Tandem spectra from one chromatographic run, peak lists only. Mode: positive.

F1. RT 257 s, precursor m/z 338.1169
335.191[39]; 336.196[100]; 336.259[5]; 338.119[5]

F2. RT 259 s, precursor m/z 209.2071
95.063[8]; 105.036[32]; 109.080[6]; 139.126[5]; 149.064[18]; 152.135[47]; 165.143[9]; 166.129[4]; 174.989[12]; 209.207[100]

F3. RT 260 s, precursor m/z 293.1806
125.063[20]; 163.119[8]; 166.151[11]; 209.122[8]; 215.029[10]; 249.241[12]; 277.235[100]; 278.239[11]; 291.167[11]; 293.179[36]

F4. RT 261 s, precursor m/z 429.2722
165.096[5]; 245.077[3]; 249.073[2]; 273.107[2]; 353.257[2]; 355.144[2]; 426.231[8]; 427.207[37]; 427.278[10]; 429.272[100]

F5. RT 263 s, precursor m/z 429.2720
165.096[8]; 231.060[2]; 245.076[4]; 249.071[3]; 263.090[3]; 410.316[2]; 426.231[6]; 427.207[27]; 427.275[28]; 429.273[100]

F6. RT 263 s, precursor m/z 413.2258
133.104[4]; 149.100[4]; 161.101[4]; 229.084[4]; 235.083[4]; 391.073[4]; 410.299[17]; 411.210[41]; 411.290[10]; 413.225[100]

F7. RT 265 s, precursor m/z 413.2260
177.059[7]; 269.116[7]; 303.094[7]; 367.191[9]; 385.198[7]; 391.073[17]; 410.302[23]; 411.210[56]; 411.297[15]; 413.226[100]

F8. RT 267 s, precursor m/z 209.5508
95.047[10]; 105.037[100]; 110.086[28]; 136.013[17]; 137.061[11]; 149.064[62]; 153.024[37]; 174.990[33]; 179.063[10]; 184.976[14]

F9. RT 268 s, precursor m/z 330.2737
81.072[6]; 105.035[12]; 140.146[7]; 149.064[35]; 153.023[4]; 156.180[10]; 158.159[100]; 159.162[7]; 209.125[6]

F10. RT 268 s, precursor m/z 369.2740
107.088[6]; 135.122[5]; 145.104[6]; 215.028[6]; 277.224[6]; 287.126[5]; 307.197[5]; 308.210[6]; 349.185[7]; 367.221[100]

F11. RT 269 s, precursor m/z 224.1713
93.072[10]; 107.088[8]; 117.073[10]; 119.076[10]; 120.083[6]; 134.100[100]; 135.105[9]; 146.101[11]; 166.150[13]; 188.151[5]

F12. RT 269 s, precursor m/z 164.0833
77.040[18]; 95.051[28]; 105.038[100]; 106.041[10]

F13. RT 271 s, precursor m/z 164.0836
77.040[24]; 95.052[31]; 105.038[100]; 106.042[9]

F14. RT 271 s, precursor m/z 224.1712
91.057[5]; 107.089[6]; 117.072[8]; 119.077[10]; 132.085[5]; 134.100[100]; 135.105[8]; 146.101[10]; 166.151[8]; 188.149[5]

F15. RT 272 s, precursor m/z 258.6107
105.037[100]; 106.039[7]; 160.996[12]; 163.080[36]; 164.083[5]; 179.007[24]; 197.018[42]; 215.029[60]; 216.032[6]

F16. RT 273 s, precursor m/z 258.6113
105.036[100]; 106.041[9]; 131.005[6]; 160.996[16]; 163.080[37]; 179.006[39]; 197.018[60]; 198.021[7]; 215.029[88]; 216.032[9]

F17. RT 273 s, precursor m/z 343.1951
105.036[81]; 107.088[20]; 160.996[20]; 163.080[73]; 172.176[24]; 179.008[33]; 180.107[26]; 197.018[65]; 215.029[100]; 295.094[31]

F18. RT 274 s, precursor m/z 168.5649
77.041[21]; 84.961[43]; 95.051[33]; 105.037[100]; 106.042[17]; 112.994[38]; 115.008[18]; 131.006[56]; 133.019[20]; 149.018[13]

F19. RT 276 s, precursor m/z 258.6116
105.036[67]; 106.039[6]; 160.996[18]; 163.081[26]; 179.007[43]; 197.019[74]; 198.023[7]; 215.030[100]; 216.034[11]; 233.041[7]

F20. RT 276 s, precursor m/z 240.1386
77.041[5]; 95.051[6]; 105.037[100]; 106.040[10]; 163.081[22]

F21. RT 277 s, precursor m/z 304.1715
105.037[28]; 160.997[17]; 179.007[36]; 197.018[57]; 213.087[17]; 215.030[100]; 231.097[26]; 251.104[22]; 269.115[72]; 287.126[73]

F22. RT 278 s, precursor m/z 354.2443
251.096[5]; 269.114[17]; 287.126[39]; 288.133[5]; 305.137[31]; 307.251[7]; 335.281[5]; 351.223[10]; 352.230[25]; 354.244[100]

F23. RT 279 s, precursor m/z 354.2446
243.099[5]; 251.102[5]; 269.115[13]; 287.125[27]; 288.129[10]; 305.136[30]; 306.137[5]; 307.250[5]; 352.230[24]; 354.244[100]

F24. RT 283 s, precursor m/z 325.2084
119.089[10]; 149.064[30]; 179.006[20]; 197.020[21]; 215.029[31]; 305.273[22]; 309.179[10]; 323.195[27]; 323.279[100]; 325.207[42]

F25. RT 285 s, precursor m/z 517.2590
95.052[47]; 159.085[37]; 173.102[42]; 185.102[100]; 199.119[60]; 223.118[38]; 237.135[44]; 245.126[78]; 351.206[40]; 379.203[38]

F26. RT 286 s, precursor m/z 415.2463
97.104[56]; 107.089[43]; 125.100[100]; 171.106[30]; 189.119[63]; 227.135[36]; 230.128[48]; 327.197[51]; 345.205[62]; 415.248[59]

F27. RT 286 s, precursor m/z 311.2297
81.036[42]; 107.089[38]; 143.090[36]; 145.105[38]; 149.064[44]; 157.105[42]; 171.122[44]; 291.254[55]; 309.214[100]; 309.263[69]

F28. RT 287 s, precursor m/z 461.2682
157.107[83]; 171.122[100]; 197.139[57]; 225.135[61]; 239.152[53]; 243.146[66]; 257.163[65]; 273.194[78]; 303.170[87]; 355.239[61]

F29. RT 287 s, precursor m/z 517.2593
95.052[36]; 159.085[33]; 173.102[34]; 185.102[100]; 199.118[54]; 223.119[36]; 237.135[45]; 245.125[79]; 351.208[49]; 379.203[45]

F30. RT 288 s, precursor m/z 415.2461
83.088[31]; 97.103[63]; 107.089[29]; 125.101[100]; 143.110[17]; 171.107[39]; 189.118[42]; 227.135[46]; 327.193[21]; 415.245[47]

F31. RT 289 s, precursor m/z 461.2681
157.106[73]; 171.123[100]; 187.155[51]; 197.140[56]; 225.135[60]; 243.146[69]; 257.162[61]; 273.194[81]; 303.169[78]; 355.238[57]

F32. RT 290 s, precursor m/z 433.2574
97.104[22]; 125.100[54]; 171.107[27]; 189.119[38]; 227.135[100]; 228.138[14]; 245.146[50]; 397.235[10]; 415.246[17]; 430.278[11]

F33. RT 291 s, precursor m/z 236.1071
105.038[22]; 131.006[16]; 153.027[16]; 171.038[54]; 189.049[71]; 193.044[14]; 201.052[16]; 207.061[25]; 209.055[36]; 227.067[100]

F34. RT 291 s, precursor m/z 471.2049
227.066[26]; 245.078[62]; 261.120[15]; 263.089[74]; 301.105[67]; 319.118[26]; 429.275[100]; 430.280[21]; 447.285[14]; 471.205[77]

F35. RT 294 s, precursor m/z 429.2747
107.089[3]; 133.104[3]; 137.101[3]; 229.084[5]; 247.094[7]; 267.102[3]; 285.112[8]; 387.219[3]; 427.266[34]; 429.275[100]

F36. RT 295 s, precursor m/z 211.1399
84.963[7]; 91.057[9]; 95.052[25]; 95.087[11]; 105.038[100]; 105.071[10]; 107.089[14]; 127.010[10]; 149.064[59]; 150.067[7]

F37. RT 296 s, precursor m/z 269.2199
107.090[9]; 109.104[7]; 149.063[7]; 203.064[7]; 213.055[6]; 217.084[7]; 229.085[6]; 235.093[32]; 249.155[26]; 267.166[100]

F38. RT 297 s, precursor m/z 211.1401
77.042[9]; 79.057[11]; 81.036[9]; 84.962[10]; 91.057[10]; 95.050[14]; 105.037[100]; 105.072[13]; 149.065[40]; 201.049[11]

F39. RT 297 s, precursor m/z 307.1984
133.104[11]; 149.102[12]; 165.098[9]; 199.070[17]; 217.082[32]; 235.094[42]; 245.080[10]; 247.142[9]; 305.186[17]; 307.199[100]

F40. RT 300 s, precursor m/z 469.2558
225.120[10]; 233.085[9]; 261.120[36]; 281.145[16]; 466.264[22]; 466.299[13]; 467.241[54]; 467.276[36]; 467.320[22]; 469.256[100]

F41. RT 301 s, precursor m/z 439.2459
133.105[9]; 145.105[7]; 161.139[7]; 173.103[7]; 249.155[12]; 401.319[7]; 436.289[81]; 437.266[51]; 437.301[34]; 439.244[100]

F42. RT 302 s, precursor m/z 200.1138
106.068[16]; 107.075[16]; 108.048[20]; 109.056[100]; 158.976[8]; 167.079[7]; 174.989[19]; 176.987[20]; 185.090[7]; 200.113[34]

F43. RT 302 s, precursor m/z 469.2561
233.083[8]; 249.118[10]; 261.117[25]; 267.130[7]; 466.265[32]; 466.367[8]; 467.245[26]; 467.278[42]; 467.361[8]; 469.257[100]

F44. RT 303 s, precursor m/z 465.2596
125.100[8]; 149.064[9]; 217.152[8]; 249.118[49]; 305.147[19]; 462.269[8]; 462.338[16]; 463.248[29]; 463.281[52]; 465.260[100]

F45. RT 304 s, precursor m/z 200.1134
80.052[6]; 106.068[17]; 107.076[11]; 108.047[13]; 109.055[100]; 158.977[5]; 174.992[8]; 176.986[16]; 185.089[7]; 200.114[35]

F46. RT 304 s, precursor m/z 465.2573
149.028[6]; 149.065[23]; 233.085[7]; 241.152[7]; 249.117[11]; 381.106[6]; 462.343[10]; 463.243[13]; 463.281[26]; 465.260[100]

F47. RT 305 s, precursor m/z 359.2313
81.073[5]; 105.036[15]; 107.053[5]; 109.104[5]; 137.101[5]; 149.065[10]; 163.082[19]; 193.057[4]; 357.236[7]; 359.231[100]

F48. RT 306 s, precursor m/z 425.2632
125.100[7]; 240.241[38]; 241.245[8]; 299.151[7]; 353.260[8]; 371.271[30]; 422.268[8]; 423.251[38]; 423.337[13]; 425.264[100]

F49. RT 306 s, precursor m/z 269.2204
81.073[11]; 93.073[11]; 95.090[13]; 119.086[11]; 121.106[11]; 215.031[14]; 219.100[13]; 237.108[21]; 249.155[20]; 267.166[100]

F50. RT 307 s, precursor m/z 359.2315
95.088[4]; 105.036[18]; 105.073[6]; 135.085[4]; 149.030[4]; 163.083[10]; 193.055[5]; 357.240[5]; 357.272[4]; 359.233[100]

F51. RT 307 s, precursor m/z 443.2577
95.053[53]; 121.104[58]; 135.123[67]; 149.066[68]; 163.119[65]; 227.136[60]; 233.084[80]; 440.247[68]; 441.245[83]; 443.255[100]

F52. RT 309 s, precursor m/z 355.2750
119.090[40]; 133.106[31]; 145.106[30]; 147.122[32]; 157.107[22]; 159.123[38]; 199.155[26]; 213.171[24]; 353.239[26]; 355.277[100]

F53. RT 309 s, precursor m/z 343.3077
105.037[10]; 163.082[11]; 183.181[4]; 240.241[100]; 241.246[13]

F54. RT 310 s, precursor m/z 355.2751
107.089[24]; 119.089[39]; 133.106[25]; 145.106[33]; 147.122[24]; 159.122[31]; 185.139[18]; 199.155[28]; 213.172[27]; 355.276[100]

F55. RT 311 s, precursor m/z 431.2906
125.100[3]; 227.137[3]; 245.152[2]; 355.275[8]; 356.280[3]; 357.284[2]; 411.234[3]; 429.245[5]; 429.275[5]; 431.291[100]

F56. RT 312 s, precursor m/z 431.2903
125.100[5]; 227.140[5]; 245.147[6]; 263.092[5]; 335.196[5]; 387.183[7]; 387.218[4]; 429.241[7]; 429.293[10]; 431.290[100]

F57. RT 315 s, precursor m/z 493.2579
147.122[1]; 180.109[1]; 227.135[2]; 249.119[4]; 305.145[1]; 431.267[1]; 490.304[3]; 490.361[2]; 491.315[10]; 493.258[100]

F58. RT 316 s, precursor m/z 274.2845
88.078[16]; 93.075[16]; 105.075[26]; 119.089[14]; 133.106[14]; 145.106[17]; 151.118[24]; 234.960[33]; 256.271[21]; 274.284[100]

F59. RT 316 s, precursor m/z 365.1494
81.072[8]; 99.046[8]; 119.091[10]; 121.105[9]; 147.122[8]; 245.076[12]; 319.179[11]; 363.227[49]; 363.309[10]; 365.150[100]

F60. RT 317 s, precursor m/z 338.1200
180.108[100]; 181.114[10]; 224.068[18]; 240.063[13]; 242.079[17]; 297.146[14]; 315.160[19]; 319.288[11]; 333.170[12]; 338.121[19]

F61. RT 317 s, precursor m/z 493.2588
249.119[4]; 413.256[2]; 431.264[3]; 449.274[2]; 467.286[3]; 490.268[2]; 490.302[3]; 490.362[2]; 491.315[13]; 493.258[100]

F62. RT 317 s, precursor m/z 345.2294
105.037[36]; 146.065[40]; 147.062[20]; 163.082[31]; 180.108[19]; 219.084[25]; 284.212[39]; 285.206[100]; 286.212[19]; 345.228[42]

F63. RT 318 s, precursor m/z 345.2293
105.037[34]; 146.064[31]; 147.060[19]; 163.082[29]; 206.075[16]; 219.086[19]; 284.210[38]; 285.208[100]; 286.212[17]; 345.228[41]

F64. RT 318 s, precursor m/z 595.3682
124.080[5]; 180.108[100]; 181.112[10]; 303.181[43]; 304.185[8]; 470.282[5]

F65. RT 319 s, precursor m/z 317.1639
105.037[40]; 149.065[100]; 150.068[8]; 180.109[35]; 181.113[6]; 222.049[5]; 224.069[5]; 240.063[9]; 242.078[6]; 258.075[9]

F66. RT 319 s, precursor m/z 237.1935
81.074[9]; 91.057[10]; 93.073[9]; 95.052[11]; 105.037[100]; 105.071[11]; 107.089[9]; 163.081[27]; 189.050[9]; 215.033[12]

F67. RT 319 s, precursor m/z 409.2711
95.090[4]; 131.090[4]; 135.121[3]; 149.103[4]; 163.115[4]; 269.145[4]; 343.193[4]; 371.228[4]; 407.254[33]; 409.270[100]

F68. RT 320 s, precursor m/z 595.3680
124.080[5]; 180.109[100]; 181.112[11]; 303.182[37]; 304.185[7]; 343.177[5]

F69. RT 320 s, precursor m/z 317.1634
95.088[5]; 105.037[38]; 135.119[6]; 149.065[100]; 150.071[8]; 180.108[32]; 222.052[8]; 224.067[6]; 240.064[12]; 242.079[6]

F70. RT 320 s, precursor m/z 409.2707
131.087[3]; 159.124[5]; 180.107[4]; 249.159[4]; 269.144[4]; 353.219[3]; 365.179[3]; 389.235[5]; 407.254[29]; 409.269[100]

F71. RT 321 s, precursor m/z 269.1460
93.073[16]; 105.076[14]; 119.090[12]; 147.005[11]; 201.051[11]; 215.031[11]; 219.060[12]; 249.156[22]; 267.165[100]; 269.146[16]

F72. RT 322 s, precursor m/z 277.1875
95.088[24]; 105.073[19]; 147.122[14]; 202.139[19]; 206.123[15]; 215.126[25]; 224.133[100]; 233.140[22]; 234.963[15]; 277.188[74]

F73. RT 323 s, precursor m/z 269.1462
105.041[8]; 153.060[10]; 197.019[7]; 201.054[8]; 209.125[42]; 210.128[8]; 215.030[9]; 237.075[7]; 249.155[22]; 267.166[100]

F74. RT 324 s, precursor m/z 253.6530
81.072[15]; 93.072[18]; 105.073[20]; 107.088[16]; 133.105[16]; 157.024[15]; 215.068[15]; 215.129[18]; 224.132[30]; 251.258[100]

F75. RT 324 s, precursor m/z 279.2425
95.089[23]; 121.105[20]; 133.106[19]; 147.124[23]; 159.124[20]; 203.108[21]; 215.128[26]; 224.134[73]; 233.139[21]; 277.188[100]

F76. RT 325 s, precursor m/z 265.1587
95.088[100]; 105.075[58]; 107.089[64]; 133.107[75]; 147.118[57]; 173.139[61]; 193.044[53]; 203.061[66]; 224.133[72]; 249.154[84]

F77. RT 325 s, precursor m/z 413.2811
122.101[5]; 245.076[2]; 335.204[3]; 351.199[3]; 353.214[5]; 371.223[5]; 389.233[3]; 410.270[5]; 411.284[48]; 413.282[100]

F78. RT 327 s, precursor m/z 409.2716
107.088[2]; 109.107[2]; 269.145[4]; 335.208[2]; 353.215[4]; 367.196[2]; 371.228[4]; 407.223[3]; 407.254[8]; 409.271[100]

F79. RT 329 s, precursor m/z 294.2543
81.073[15]; 83.088[13]; 93.075[15]; 95.089[25]; 107.089[15]; 121.105[16]; 133.070[13]; 215.034[11]; 224.209[100]; 225.212[17]

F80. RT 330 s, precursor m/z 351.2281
133.104[5]; 245.082[4]; 285.148[5]; 291.202[19]; 292.211[5]; 333.305[6]; 335.200[9]; 349.211[26]; 349.246[7]; 351.227[100]

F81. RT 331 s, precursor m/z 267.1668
93.074[15]; 95.088[7]; 105.072[7]; 133.106[11]; 145.107[7]; 249.156[13]; 265.151[9]; 265.190[9]; 265.272[7]; 267.167[100]

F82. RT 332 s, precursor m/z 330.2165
97.067[4]; 105.038[14]; 107.088[4]; 109.104[6]; 121.106[5]; 133.107[6]; 149.065[41]; 245.079[3]; 328.268[5]; 330.216[100]

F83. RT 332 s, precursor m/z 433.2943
109.104[7]; 135.122[5]; 137.051[100]; 138.055[6]; 147.124[5]; 357.293[15]; 413.254[11]; 415.285[8]; 430.273[5]; 431.260[41]

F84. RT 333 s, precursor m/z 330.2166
81.072[8]; 93.072[6]; 105.037[18]; 107.089[5]; 109.105[5]; 123.085[5]; 125.100[7]; 149.065[64]; 150.068[6]; 330.218[100]

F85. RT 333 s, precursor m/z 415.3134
107.089[6]; 121.106[4]; 133.106[5]; 135.120[5]; 147.123[9]; 161.139[10]; 215.189[4]; 357.293[15]; 413.284[81]; 415.318[100]

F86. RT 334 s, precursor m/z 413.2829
145.108[1]; 147.121[1]; 309.270[1]; 355.277[2]; 357.290[2]; 392.765[2]; 401.268[1]; 401.770[2]; 411.243[2]; 413.282[100]

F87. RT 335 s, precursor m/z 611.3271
197.087[3]; 211.103[6]; 227.138[4]; 309.269[3]; 423.215[19]; 424.217[4]; 437.232[12]; 438.234[3]; 609.352[7]; 611.328[100]

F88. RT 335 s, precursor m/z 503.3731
261.118[3]; 309.270[3]; 355.277[4]; 431.282[5]; 432.288[3]; 433.285[3]; 447.260[3]; 501.302[11]; 501.355[15]; 503.374[100]

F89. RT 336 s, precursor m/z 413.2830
215.187[1]; 309.270[1]; 355.278[3]; 356.281[1]; 392.265[1]; 392.766[3]; 401.272[2]; 401.770[3]; 411.238[2]; 413.283[100]

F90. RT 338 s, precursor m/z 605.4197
309.270[33]; 355.278[42]; 392.264[55]; 392.766[32]; 401.269[100]; 401.771[55]; 409.267[45]; 410.274[61]; 410.777[32]; 605.420[25]

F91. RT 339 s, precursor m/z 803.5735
410.275[4]; 411.267[22]; 412.271[7]; 413.283[100]; 414.286[27]; 605.421[6]; 605.923[5]

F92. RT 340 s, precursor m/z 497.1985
129.057[6]; 233.087[18]; 261.120[6]; 277.079[14]; 375.158[6]; 381.111[20]; 444.328[5]; 445.245[6]; 495.314[10]; 497.198[100]

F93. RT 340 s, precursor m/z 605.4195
365.150[25]; 409.268[25]; 417.267[17]; 418.272[19]; 426.270[100]; 426.772[49]; 445.242[40]; 603.338[18]; 603.400[31]; 605.414[25]

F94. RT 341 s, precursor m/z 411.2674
145.106[1]; 147.122[2]; 213.173[1]; 307.255[1]; 308.259[1]; 325.265[2]; 326.267[1]; 353.262[1]; 409.271[3]; 411.267[100]

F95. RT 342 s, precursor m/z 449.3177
145.106[15]; 147.123[36]; 307.255[16]; 325.265[100]; 326.270[30]; 335.250[19]; 353.262[36]; 371.274[100]; 372.277[30]; 447.288[24]

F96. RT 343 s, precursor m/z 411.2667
119.089[4]; 133.107[1]; 135.085[1]; 145.109[1]; 147.123[2]; 325.266[1]; 353.263[1]; 409.235[2]; 409.273[3]; 411.267[100]

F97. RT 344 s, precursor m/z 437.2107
303.131[3]; 333.254[2]; 351.203[2]; 369.211[2]; 371.227[2]; 375.263[3]; 434.276[3]; 435.199[2]; 435.289[34]; 437.210[100]

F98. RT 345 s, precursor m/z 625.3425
211.103[9]; 227.137[6]; 437.231[27]; 438.237[8]; 478.006[4]; 540.025[8]; 622.052[65]; 623.055[16]; 623.365[3]; 625.343[100]

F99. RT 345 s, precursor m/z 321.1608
97.105[10]; 123.122[12]; 189.051[18]; 209.058[11]; 227.068[47]; 245.079[100]; 246.084[13]; 263.091[55]; 301.108[12]; 319.200[11]

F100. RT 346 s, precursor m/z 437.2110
107.089[2]; 119.091[1]; 303.132[3]; 325.174[1]; 369.211[2]; 371.222[2]; 375.265[2]; 434.277[2]; 435.289[23]; 437.211[100]

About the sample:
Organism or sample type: Homo sapiens
Mass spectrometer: impact
Sample: material: feces; clinical group: type 1 diabetes; method: C18 reverse phase, positive ESI, Bruker Maxis Impact; extract: methanol-water (1:1)
Study: SEED Grants - - Fecal
